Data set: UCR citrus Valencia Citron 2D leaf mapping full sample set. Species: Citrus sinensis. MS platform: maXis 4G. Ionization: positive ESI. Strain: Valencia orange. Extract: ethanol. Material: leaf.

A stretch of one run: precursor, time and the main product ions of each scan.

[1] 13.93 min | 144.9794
[121.963] 999; [123.961] 44; [131.959] 153; [144.979] 384

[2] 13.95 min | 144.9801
[121.964] 999; [123.963] 55; [131.960] 157; [144.980] 474

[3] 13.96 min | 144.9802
[121.964] 999; [123.961] 41; [131.959] 211; [144.980] 409

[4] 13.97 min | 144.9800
[121.964] 999; [123.962] 57; [131.959] 148; [144.980] 444

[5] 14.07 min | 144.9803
[121.964] 999; [123.963] 58; [131.959] 194; [144.980] 467

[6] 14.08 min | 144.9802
[121.964] 999; [123.962] 100; [131.960] 252; [144.981] 400

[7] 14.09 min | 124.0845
[83.057] 5; [84.041] 10; [115.961] 10; [124.085] 999

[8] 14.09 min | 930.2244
[149.051] 85; [167.072] 73; [224.056] 76; [225.044] 158; [287.008] 161; [299.047] 115; [342.013] 73; [355.074] 163; [356.077] 102; [362.029] 83; [369.184] 93; [371.094] 173; [372.097] 207; [373.097] 171; [431.079] 112; [445.122] 80; [521.137] 90; [930.228] 999

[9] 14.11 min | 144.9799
[121.964] 999; [123.961] 81; [131.960] 281; [144.980] 326

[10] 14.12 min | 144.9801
[121.964] 999; [123.961] 82; [131.959] 176; [144.980] 240

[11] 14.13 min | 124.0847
[83.058] 18; [84.045] 13; [100.943] 7; [116.965] 9; [124.086] 999

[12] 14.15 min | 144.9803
[121.964] 999; [123.963] 79; [131.959] 179; [133.957] 34; [144.980] 315

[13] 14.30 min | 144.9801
[121.964] 999; [123.961] 69; [131.960] 199; [144.980] 326

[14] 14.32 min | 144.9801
[121.964] 999; [123.962] 62; [131.959] 193; [144.980] 259

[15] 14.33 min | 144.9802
[121.964] 999; [123.963] 54; [131.960] 282; [144.979] 317

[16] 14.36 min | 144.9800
[121.964] 999; [123.960] 76; [131.960] 266; [133.960] 31; [144.980] 368

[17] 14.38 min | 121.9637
[103.954] 13; [121.964] 999

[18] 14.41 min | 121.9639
[103.955] 22; [121.964] 999

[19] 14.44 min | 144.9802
[121.964] 999; [123.963] 78; [131.960] 209; [144.981] 378

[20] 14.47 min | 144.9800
[121.964] 999; [123.962] 83; [131.960] 215; [144.980] 341

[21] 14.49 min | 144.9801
[121.964] 999; [123.963] 72; [131.959] 230; [144.980] 360

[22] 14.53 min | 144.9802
[121.964] 999; [123.962] 71; [131.959] 240; [144.980] 359

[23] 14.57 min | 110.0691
[88.001] 57; [97.006] 69; [110.069] 999

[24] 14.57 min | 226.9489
[90.974] 999; [146.097] 102; [158.963] 787; [161.152] 32; [161.955] 56; [178.939] 54; [184.984] 46

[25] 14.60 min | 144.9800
[121.964] 999; [123.962] 54; [131.959] 226; [144.980] 429

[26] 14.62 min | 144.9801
[121.964] 999; [123.962] 52; [131.960] 223; [144.980] 457

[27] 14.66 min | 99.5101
[78.998] 91; [88.002] 808; [88.998] 161; [93.996] 46; [97.007] 999; [98.005] 558

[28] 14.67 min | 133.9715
[74.932] 60; [92.907] 88; [99.004] 88; [102.941] 56; [105.943] 99; [107.013] 124; [109.939] 74; [115.962] 543; [117.959] 236; [118.980] 145; [122.960] 102; [123.961] 999; [133.970] 191

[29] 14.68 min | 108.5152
[77.998] 97; [85.000] 104; [87.001] 111; [88.006] 111; [89.000] 90; [96.010] 97; [97.006] 557; [98.011] 999; [98.932] 73; [100.008] 153; [105.026] 42; [106.010] 115

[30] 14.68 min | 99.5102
[78.996] 89; [88.004] 532; [89.000] 144; [97.008] 999; [98.004] 445
